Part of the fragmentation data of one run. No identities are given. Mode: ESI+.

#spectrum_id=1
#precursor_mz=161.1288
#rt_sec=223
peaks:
104.070  122,
120.039  139,
125.983  66,
138.988  127,
142.025  71,
142.958  106,
143.991  154,
148.039  112,
161.128  1000

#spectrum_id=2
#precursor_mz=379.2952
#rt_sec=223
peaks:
205.133  102,
218.129  118,
219.176  1000,
221.181  113,
263.193  105,
271.082  105,
276.236  338,
293.184  150,
331.215  102,
379.294  530

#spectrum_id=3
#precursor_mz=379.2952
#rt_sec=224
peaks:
84.083  351,
127.146  310,
219.173  1000,
220.183  298,
222.149  322,
231.197  286,
250.086  637,
251.090  369,
339.230  310,
358.203  310

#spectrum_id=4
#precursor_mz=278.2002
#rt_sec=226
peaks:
99.081  178,
108.072  160,
142.077  164,
159.082  188,
174.119  157,
177.123  192,
183.118  296,
192.128  1000,
201.133  257,
229.112  192

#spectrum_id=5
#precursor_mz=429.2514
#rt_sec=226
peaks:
103.044  382,
201.138  433,
240.106  399,
255.090  506,
257.108  994,
258.117  686,
275.118  1000,
276.119  483,
293.131  382,
429.250  646

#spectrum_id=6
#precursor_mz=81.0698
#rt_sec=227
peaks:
81.071  1000

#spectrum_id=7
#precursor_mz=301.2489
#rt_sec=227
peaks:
129.059  190,
198.185  1000,
199.190  384,
227.032  185,
249.727  143,
265.086  193,
276.123  151,
281.074  146,
283.168  182,
301.251  146

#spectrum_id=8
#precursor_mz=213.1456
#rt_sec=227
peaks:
95.085  438,
97.018  493,
137.073  425,
167.104  774,
177.118  507,
183.120  822,
192.124  466,
194.120  431,
195.133  616,
213.147  1000

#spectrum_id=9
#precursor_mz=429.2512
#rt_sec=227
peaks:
164.108  370,
166.098  432,
240.101  370,
257.106  1000,
258.106  516,
275.119  745,
276.119  578,
290.206  349,
293.135  344,
367.038  349

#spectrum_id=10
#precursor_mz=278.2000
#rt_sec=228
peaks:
116.011  544,
166.090  658,
183.126  921,
191.058  710,
191.116  588,
192.129  614,
195.138  614,
201.131  562,
204.135  1000,
219.056  763

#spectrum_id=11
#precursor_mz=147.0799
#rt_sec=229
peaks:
85.086  606,
97.992  712,
104.043  742,
107.085  864,
109.060  955,
111.993  788,
116.026  682,
126.054  864,
136.071  955,
138.078  1000

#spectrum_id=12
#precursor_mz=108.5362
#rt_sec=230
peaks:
87.002  526,
90.950  411,
97.510  273,
98.141  81,
98.510  1000

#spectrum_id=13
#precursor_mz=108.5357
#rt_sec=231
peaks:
87.004  913,
89.507  540,
97.517  1000,
98.015  428,
98.513  484,
98.919  175,
99.604  159

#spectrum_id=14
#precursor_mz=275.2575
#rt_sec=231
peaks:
80.946  616,
107.069  883,
140.063  791,
157.085  639,
178.090  919,
189.098  628,
203.091  721,
229.986  663,
257.102  1000,
257.241  675

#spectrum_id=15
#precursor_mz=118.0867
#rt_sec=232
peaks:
94.119  112,
99.081  161,
118.088  1000

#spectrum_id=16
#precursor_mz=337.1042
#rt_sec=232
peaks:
114.134  350,
179.007  267,
258.116  243,
277.032  189,
277.990  189,
288.981  233,
291.125  243,
307.139  194,
311.208  170,
337.104  1000

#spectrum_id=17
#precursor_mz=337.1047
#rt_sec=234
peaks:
198.015  400,
202.958  335,
233.214  381,
237.058  310,
241.098  510,
271.112  406,
277.092  303,
291.118  348,
319.297  1000,
337.103  987

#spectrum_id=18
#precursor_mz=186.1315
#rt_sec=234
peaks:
77.003  473,
93.072  544,
114.092  509,
145.102  669,
145.976  616,
149.101  482,
163.114  1000,
164.123  607,
166.080  527,
181.124  571

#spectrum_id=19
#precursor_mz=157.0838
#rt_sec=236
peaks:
82.077  123,
99.045  60,
126.059  64,
134.156  52,
137.131  64,
138.080  91,
139.136  60,
147.054  65,
152.023  75,
157.083  1000

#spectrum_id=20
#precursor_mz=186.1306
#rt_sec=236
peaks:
100.079  400,
139.039  317,
152.116  565,
161.976  400,
163.118  1000,
169.089  621,
180.016  427,
181.130  324,
182.122  338,
186.132  441

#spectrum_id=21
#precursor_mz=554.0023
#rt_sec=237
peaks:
89.062  1000,
155.102  709,
177.114  736,
195.130  600,
217.105  682,
221.146  563,
287.183  555,
300.183  573,
355.015  573,
401.125  563

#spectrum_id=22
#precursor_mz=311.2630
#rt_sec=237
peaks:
194.159  63,
239.806  68,
253.296  108,
272.241  85,
284.248  1000,
284.751  554,
285.252  112,
293.256  172,
293.755  111,
309.163  61

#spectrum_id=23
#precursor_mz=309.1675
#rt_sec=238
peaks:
100.994  144,
155.154  156,
192.846  139,
194.123  142,
219.179  178,
250.035  149,
284.249  1000,
284.750  397,
293.260  166,
309.168  627

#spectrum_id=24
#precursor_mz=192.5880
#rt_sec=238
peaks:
117.089  821,
149.069  615,
151.113  718,
158.080  833,
160.061  923,
160.104  756,
181.086  1000,
182.831  179

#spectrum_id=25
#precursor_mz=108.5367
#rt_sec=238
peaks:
88.024  728,
98.513  1000,
99.010  568,
105.539  488

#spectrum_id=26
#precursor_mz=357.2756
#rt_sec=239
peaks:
105.031  219,
157.084  1000,
158.098  248,
163.076  180,
169.171  257,
193.158  187,
224.163  328,
241.851  177,
254.214  482,
255.213  312

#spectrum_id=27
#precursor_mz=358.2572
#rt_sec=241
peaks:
157.085  1000,
157.115  178,
163.082  168,
188.162  228,
198.001  165,
224.163  181,
224.225  192,
250.088  173,
256.104  176,
282.225  223

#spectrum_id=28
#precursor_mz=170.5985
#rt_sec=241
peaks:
114.968  350,
148.020  395,
148.054  388,
150.132  248,
158.073  764,
159.095  1000,
159.915  121

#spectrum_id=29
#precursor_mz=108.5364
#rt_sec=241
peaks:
98.013  693,
98.513  1000,
98.542  63

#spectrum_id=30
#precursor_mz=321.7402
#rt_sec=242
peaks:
119.026  598,
209.947  688,
221.151  634,
230.159  571,
232.121  938,
240.166  500,
269.200  544,
302.191  536,
307.188  527,
321.739  1000

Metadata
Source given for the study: Homo sapiens
MS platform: maXis
This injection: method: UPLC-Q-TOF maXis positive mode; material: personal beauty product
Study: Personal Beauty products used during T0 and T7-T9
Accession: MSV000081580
